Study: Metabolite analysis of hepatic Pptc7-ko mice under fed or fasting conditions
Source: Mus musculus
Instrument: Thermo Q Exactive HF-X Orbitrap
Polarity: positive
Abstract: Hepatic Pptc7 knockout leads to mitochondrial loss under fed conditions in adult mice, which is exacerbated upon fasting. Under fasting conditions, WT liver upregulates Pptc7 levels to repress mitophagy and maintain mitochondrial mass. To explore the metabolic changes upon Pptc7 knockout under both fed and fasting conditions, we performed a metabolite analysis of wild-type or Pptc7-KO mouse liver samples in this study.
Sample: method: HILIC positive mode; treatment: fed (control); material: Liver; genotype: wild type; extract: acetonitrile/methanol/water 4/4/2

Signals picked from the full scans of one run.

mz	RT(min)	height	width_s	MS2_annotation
98.0604	11.11	5.8e6	3
205.0816	11.15	1.3e7	6	Glutamylglycine, C7H12N2O5 [M+H]+
325.0425	11.17	1.2e7	4
118.0864	11.19	4.6e8	5
100.0760	11.19	6.2e7	5
87.0445	11.19	1.7e7	5
780.5313	11.20	4.6e6	4
405.0087	11.21	2.2e7	3	Uridine 5'-diphosphate, C9H14N2O12P2 [M+H]+
598.0670	11.21	1.1e7	3	C15H26N3O18P2+
189.1230	11.24	1.5e7	5
428.0361	11.25	4.7e7	4	C10H16N5O10P2+
450.0180	11.25	5.0e6	4	Adenosine 5'-diphosphate, C10H15N5O10P2 [M+Na]+
163.1093	11.26	6.2e6	7
162.1123	11.27	1.6e9	7	C7H16NO3+
349.0537	11.28	8.7e6	4
137.0456	11.29	5.7e6	3
98.9845	11.30	4.6e6	4
173.0206	11.31	1.8e7	4	C3H10O6P+
140.0105	11.31	5.7e6	4
248.1124	11.33	2.8e7	3	Malonylcarnitine, C10H17NO6 [M+H]+
104.0709	11.35	5.2e7	4
86.0605	11.35	1.5e7	4
87.0445	11.35	1.1e7	4
203.1387	11.35	5.4e6	4
216.0628	11.36	6.0e7	4
238.0447	11.36	7.2e6	4
170.0921	11.36	7.1e6	5	3-methylhistidine, C7H11N3O2 [M+H]+
132.1018	11.38	2.8e7	6	C6H14NO2+
334.1853	11.40	1.0e7	6
290.1595	11.44	5.2e8	6	CAR 6:1;O2, C13H23NO6 [M+H]+
222.0791	11.45	4.5e6	5	C8H16NO4S+
181.0281	11.46	4.8e6	17
508.0025	11.47	1.2e7	5
156.0766	11.49	4.7e7	9
110.0715	11.49	8.0e6	10	C5H8N3+
447.0670	11.49	5.1e6	4
136.0616	11.50	1.0e7	11
350.1803	11.56	1.4e7	6
276.1438	11.57	2.4e8	5
262.1281	11.57	3.6e7	5	CAR 4:1;O2, C11H19NO6 [M+H]+
118.0864	11.60	6.9e7	3	C5H12NO2+
101.0600	11.60	1.1e7	3	C5H9O2+
100.0760	11.60	9.9e6	3
245.1128	11.60	7.4e6	3
324.0584	11.60	5.8e6	4
152.0564	11.60	4.7e6	4
364.0645	11.61	2.8e7	4
277.1390	11.63	1.8e7	4
144.1017	11.63	1.1e7	6	C7H14NO2+
306.1541	11.64	4.5e7	5
258.1098	11.66	1.2e9	5
184.0730	11.66	5.6e6	6
280.0915	11.67	6.6e7	4	C8H20NO6P [M+Na]+
104.1073	11.67	2.5e7	7	C5H14NO [M]+
515.2122	11.67	2.2e7	4	C16H41N2O12P2+
537.1942	11.68	6.1e6	4	C16H40N2NaO12P2+
336.0867	11.69	3.5e7	6
136.0616	11.74	6.8e6	8
261.1441	11.77	1.6e8	5
489.1138	11.81	9.9e6	4	Citicoline, C14H27N4O11P2 [M]+
669.0779	11.82	1.3e7	5
307.0826	11.83	5.0e6	4
613.1585	11.84	1.8e8	4
156.0766	11.84	2.2e7	9	C6H9N3O2 [M+H]+
635.1401	11.85	7.5e6	5
651.1141	11.86	1.6e7	4
174.8957	11.93	4.7e6	12
296.0655	11.98	1.1e7	7	C8H20NO6P [M+K]+
234.9169	12.00	9.0e7	7
332.8935	12.00	5.7e7	6
176.8750	12.00	1.8e7	10
430.8706	12.00	1.0e7	6
528.8476	12.00	8.7e6	6
701.4085	12.00	5.1e6	10
626.8243	12.00	5.0e6	5
136.9401	12.01	1.7e8	10
94.9300	12.01	1.0e7	12
79.9902	12.03	2.3e7	14
512.8737	12.04	5.0e6	7
316.9197	12.05	2.7e7	8
414.8965	12.05	7.7e6	7
218.9429	12.07	3.5e7	8
398.9226	12.07	5.6e6	6
160.9011	12.09	7.3e6	7
300.9458	12.10	1.9e7	7
120.9663	12.13	1.8e7	11
382.9487	12.13	6.4e6	7
464.9518	12.13	4.8e6	6
284.9718	12.14	4.0e7	8
202.9690	12.14	3.4e7	9
144.9273	12.14	7.5e6	11
530.9809	12.17	4.7e6	7
366.9748	12.18	1.2e7	8
448.9777	12.18	8.0e6	8
268.9980	12.19	8.4e7	7
186.9951	12.19	8.1e7	8
351.0008	12.19	2.1e7	6
433.0039	12.19	1.5e7	6
515.0070	12.19	8.8e6	6
146.0187	12.20	4.1e7	9
104.9926	12.21	8.3e7	9
105.0426	12.21	1.4e7	12
128.9534	12.22	1.2e7	8
226.9874	12.22	5.8e6	8
292.9590	12.22	5.0e6	7
146.1174	12.24	1.4e7	14	C7H16NO2+
84.9117	12.48	7.4e6	12
161.1363	12.56	5.6e7	10
160.1331	12.59	6.4e8	10	C8H18NO2+
142.0262	12.91	9.0e6	4
156.0766	13.63	8.4e6	111	C6H9N3O2 [M+H]+
184.0732	14.27	1.3e8	7
206.0550	14.27	3.0e7	7
284.0321	14.27	5.2e6	5
102.0916	14.27	4.9e6	8	C5H12NO+
399.1439	14.60	7.9e6	16	S-adenosyl-L-methionine, C15H22N6O5S [M+H]+
203.1500	16.19	6.5e6	14	C8H19N4O2+
191.1387	17.11	5.2e6	9
147.1127	17.31	4.7e7	8
130.0862	17.31	1.5e7	9	C6H12NO2+
133.0971	17.32	1.6e7	9
116.0707	17.32	1.1e7	11	C5H9NO2 [M+H]+
84.0813	17.32	7.6e6	9
161.1282	18.06	1.4e7	11	N-Methyllysine, C7H16N2O2 [M+H]+
246.1809	18.70	3.1e7	10	C11H24N3O3+
189.1594	20.54	8.3e6	22	C9H21N2O2+
138.0579	20.54	7.2e6	386
304.2992	21.19	1.7e7	12	C21H38N+
685.4343	21.28	7.7e6	18
708.5102	21.28	5.1e6	17
663.4525	21.30	2.1e7	17	Tris(2,4-di-tert-butylphenyl)phosphate, C42H63O4P [M+H]+
304.2992	21.96	1.2e7	18	C21H38N+
663.4526	22.07	3.6e7	67	Tris(2,4-di-tert-butylphenyl)phosphate, C42H63O4P [M+H]+
680.4789	22.07	4.6e6	67
104.9926	22.16	6.1e6	81
685.4343	22.19	8.4e6	67
105.0426	22.27	2.4e7	56
79.9902	22.27	5.2e6	53
114.0663	22.37	1.0e7	52
136.0616	22.37	7.4e6	52	C5H6N5+
107.9670	22.87	4.8e6	58
148.9931	22.97	4.7e6	58
85.0765	23.00	6.1e7	2
110.0714	23.00	8.1e6	2
101.0711	23.00	7.5e6	2
97.0763	23.00	4.7e6	2
98.0716	23.02	1.4e8	8
83.0608	23.02	3.3e7	9
113.0710	23.02	2.2e7	6	C5H9N2O+
99.0555	23.02	2.1e7	8
140.0816	23.02	9.0e6	35	C6H10N3O+
176.1053	23.03	2.0e7	4
125.0708	23.04	8.2e6	7	C6H9N2O+
99.0749	23.06	6.5e6	8
95.0607	23.07	6.0e6	9
96.0685	23.07	5.7e6	10
81.0452	23.12	8.3e7	16
124.0507	23.14	6.4e6	12
125.0820	23.14	4.7e6	16
94.0529	23.14	4.6e6	9
167.0924	23.19	2.0e7	13	C7H11N4O+
202.1083	23.20	6.2e6	29	C10H12N5+
107.0606	23.22	2.4e7	17
166.1084	23.22	1.1e7	22	C7H12N5+
67.0296	23.22	9.8e6	8
68.0500	23.22	6.3e6	31
98.0478	23.22	4.6e6	7
84.0448	23.23	6.2e6	110
163.0975	23.26	1.7e7	20	C8H11N4+
149.0944	23.26	5.5e6	16
98.0478	23.26	4.8e6	3
124.0870	23.28	6.8e8	10
100.0634	23.28	4.8e6	2
125.0840	23.29	7.2e6	19
179.0924	23.31	1.6e7	30	C8H11N4O+
98.0478	23.35	4.6e6	6
135.0789	23.36	2.6e7	43
98.0478	23.40	4.5e6	7
83.0608	23.41	4.6e6	4
99.0556	23.43	5.4e6	8
140.0578	23.46	6.8e6	45
83.0608	23.47	4.6e6	6
67.0296	23.52	6.0e6	5
125.0840	23.54	4.8e6	6
99.0556	23.62	5.1e6	36
125.0840	23.74	4.7e6	6
98.0478	23.80	4.7e6	27
98.0716	23.97	7.1e6	63	C4H8N3+
83.0564	24.03	4.6e6	36
125.0840	24.04	4.8e6	17
67.0297	24.17	8.7e6	18
67.0296	24.24	8.3e6	4
67.0297	24.33	7.7e6	19
83.0608	24.33	4.6e6	2
99.0556	24.49	4.6e6	6
98.0478	24.58	4.5e6	17
83.0608	24.69	5.5e6	3
67.0297	24.71	7.3e6	14
98.0478	24.73	4.7e6	4
